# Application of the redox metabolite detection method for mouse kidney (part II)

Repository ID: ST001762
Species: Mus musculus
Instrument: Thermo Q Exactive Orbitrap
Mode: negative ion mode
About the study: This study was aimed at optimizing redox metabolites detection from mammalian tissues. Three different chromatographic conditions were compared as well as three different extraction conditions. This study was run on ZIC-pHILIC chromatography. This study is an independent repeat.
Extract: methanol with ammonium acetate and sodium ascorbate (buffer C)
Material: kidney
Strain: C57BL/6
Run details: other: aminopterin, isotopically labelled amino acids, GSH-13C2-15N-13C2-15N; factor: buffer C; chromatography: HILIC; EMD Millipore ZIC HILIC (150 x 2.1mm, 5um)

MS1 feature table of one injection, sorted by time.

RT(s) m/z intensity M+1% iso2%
526 262.057 8.1e4 - -
526 103.040 8.1e4 - -
526 352.077 8.0e4 - -
526 533.153 7.7e4 - -
526 364.058 7.6e4 - -
526 310.024 7.6e4 - -
526 303.139 7.1e4 - -
527 486.056 2.4e5 22 -
527 362.078 6.9e5 - -
527 378.073 5.3e5 - -
527 331.555 4.9e5 31 -
527 365.053 4.3e5 - -
527 163.073 4.0e5 - -
527 321.047 3.7e5 11 -
527 610.611 3.2e5 - -
527 397.080 3.1e5 14 -
527 114.028 2.8e5 - -
527 130.999 1.6e5 - -
527 283.114 1.5e5 - -
527 224.065 1.1e5 - -
527 458.091 9.5e4 - -
527 615.183 9.0e4 - -
527 389.034 8.8e4 - -
527 255.990 7.9e4 - -
527 324.057 7.1e4 - -
529 466.590 7.8e4 - -
529 149.046 5.2e5 - -
529 234.008 4.7e5 4 -
529 227.993 3.4e5 - -
529 288.120 1.8e5 - -
529 374.054 8.5e4 - -
529 392.065 8.2e4 - -
529 224.083 8.1e4 - -
530 611.112 1.4e5 - -
530 296.025 4.2e5 - -
530 131.066 1.9e5 - -
530 116.983 1.6e5 - -
530 292.013 1.6e5 - -
530 72.017 1.6e5 - -
530 212.065 1.6e5 - -
530 390.049 1.2e5 - -
530 366.040 1.2e5 - -
530 229.988 1.1e5 - -
530 292.072 1.1e5 - -
530 304.079 1.0e5 - -
530 366.056 9.1e4 - -
530 318.053 8.5e4 - -
530 317.120 7.6e4 - -
531 296.033 1.1e5 - -
531 472.582 1.1e5 - -
531 319.048 1.0e5 - -
532 216.051 3.6e5 - -
532 168.082 3.3e5 - -
532 263.071 1.6e5 - -
532 342.133 1.6e5 - -
532 357.142 1.5e5 - -
532 551.132 1.5e5 - -
532 135.945 1.3e5 - -
532 282.065 1.2e5 - -
532 228.064 1.1e5 - -
532 394.063 1.1e5 - -
532 270.002 9.5e4 - -
532 370.060 9.5e4 - -
532 276.018 9.3e4 - -
532 329.032 8.6e4 - -
533 95.980 4.5e5 - -
533 382.063 3.3e5 - -
533 366.068 3.1e5 - -
533 347.043 2.2e5 - -
533 411.166 2.2e5 - -
533 264.160 2.0e5 - -
533 386.122 2.0e5 - -
533 241.217 1.7e5 - -
533 466.133 1.4e5 - -
533 624.156 1.4e5 - -
533 644.270 1.4e5 - -
533 401.070 1.4e5 - -
533 346.561 1.3e5 - -
533 265.020 1.3e5 - -
533 321.104 1.1e5 - -
533 408.144 1.1e5 - -
533 607.153 1.1e5 - -
535 767.116 6.0e5 - -
535 346.127 3.9e5 - -
535 318.077 3.8e5 - -
535 318.115 3.3e5 - -
535 356.112 2.3e5 - -
535 318.080 2.3e5 - -
535 376.138 2.0e5 - -
535 389.013 1.9e5 - -
535 375.017 1.5e5 - -
535 275.125 1.4e5 - -
535 350.019 1.4e5 - -
536 125.001 6.8e5 - -
536 174.962 6.2e5 - -
536 189.004 5.9e5 - -
536 430.112 4.1e5 - -
536 472.056 3.1e5 - -
536 511.101 2.8e5 8 -
536 395.037 2.8e5 - -
536 448.123 2.4e5 - -
536 297.047 2.3e5 - -
536 442.125 2.1e5 - -
536 447.138 2.0e5 - -
536 376.041 1.9e5 - -
537 690.238 1.2e5 - -
538 78.959 5.8e5 - -
538 302.101 4.7e5 - -
538 575.201 3.5e5 - -
538 300.085 2.6e5 - -
538 382.044 2.3e5 - -
538 418.148 2.1e5 - -
538 315.023 1.7e5 - -
539 431.120 4.6e5 - -
539 402.069 3.0e5 - -
539 389.013 2.7e5 - -
539 253.002 2.5e5 - -
539 485.183 2.5e5 - -
540 432.097 9.6e4 - -
540 432.159 8.3e4 - -
540 688.216 8.1e4 - -
540 383.106 7.4e5 - -
540 374.042 6.9e5 - -
540 404.114 5.7e5 - -
540 281.249 5.2e5 - -
540 513.198 4.6e5 8 -
540 383.551 4.3e5 56 -
540 386.066 3.9e5 - -
540 521.080 2.9e5 - -
540 303.140 2.4e5 - -
542 638.215 2.1e5 - -
542 559.144 2.0e5 - -
542 429.113 1.2e5 - -
542 352.082 9.2e4 - -
542 814.249 7.5e5 - -
542 689.234 7.2e5 - -
542 84.009 6.5e5 - -
542 302.136 5.8e5 - -
542 630.144 4.1e5 - -
542 299.031 2.9e5 - -
543 694.128 5.1e5 - -
543 346.084 9.0e4 - -
543 631.142 5.4e5 - -
543 538.082 5.1e5 - -
543 368.038 3.3e5 - -
543 300.119 2.8e5 - -
543 293.176 2.8e5 - -
543 507.126 2.6e5 - -
543 405.116 2.4e5 - -
544 346.034 3.1e5 - -
545 316.035 5.3e5 - -
545 230.020 5.0e5 - -
545 220.179 4.7e5 - -
545 488.071 4.6e5 - -
545 354.065 3.6e5 - -
546 86.001 5.6e5 - -
546 544.069 3.8e5 6 -
546 526.119 3.5e5 - -
546 265.020 3.1e5 - -
546 695.128 3.0e5 - -
547 596.086 6.4e5 13 -
548 175.341 6.3e5 - -
548 500.054 4.2e5 - -
548 525.095 4.1e5 - -
548 493.053 3.6e5 - -
549 402.165 7.6e4 - -
549 353.096 4.7e5 - -
549 474.069 4.0e5 - -
549 255.032 3.4e5 - -
550 550.068 1.2e5 - -
551 473.065 5.2e5 - -
551 383.049 3.0e5 - -
551 272.999 2.6e5 - -
551 387.066 2.6e5 - -
551 419.045 2.4e5 - -
552 300.022 1.8e5 - -
552 425.054 9.0e4 - -
552 278.999 4.4e5 - -
552 241.072 2.9e5 - -
553 624.068 2.8e5 - -
553 521.033 1.2e5 24 -
553 303.039 3.2e5 - -
553 351.080 3.1e5 - -
553 227.202 2.3e5 - -
553 372.087 2.1e5 - -
553 393.013 1.9e5 - -
555 174.964 6.2e5 - -
555 72.993 3.9e5 - -
555 323.025 3.5e5 - -
555 391.032 3.0e5 - -
555 626.064 2.0e5 - -
555 365.135 1.9e5 - -
555 286.978 1.7e5 - -
556 108.012 7.4e5 - -
556 201.021 6.1e5 - -
556 253.002 3.3e5 - -
556 665.070 2.9e5 6 -
556 251.026 2.7e5 - -
556 501.047 2.6e5 - -
556 254.034 1.9e5 - -
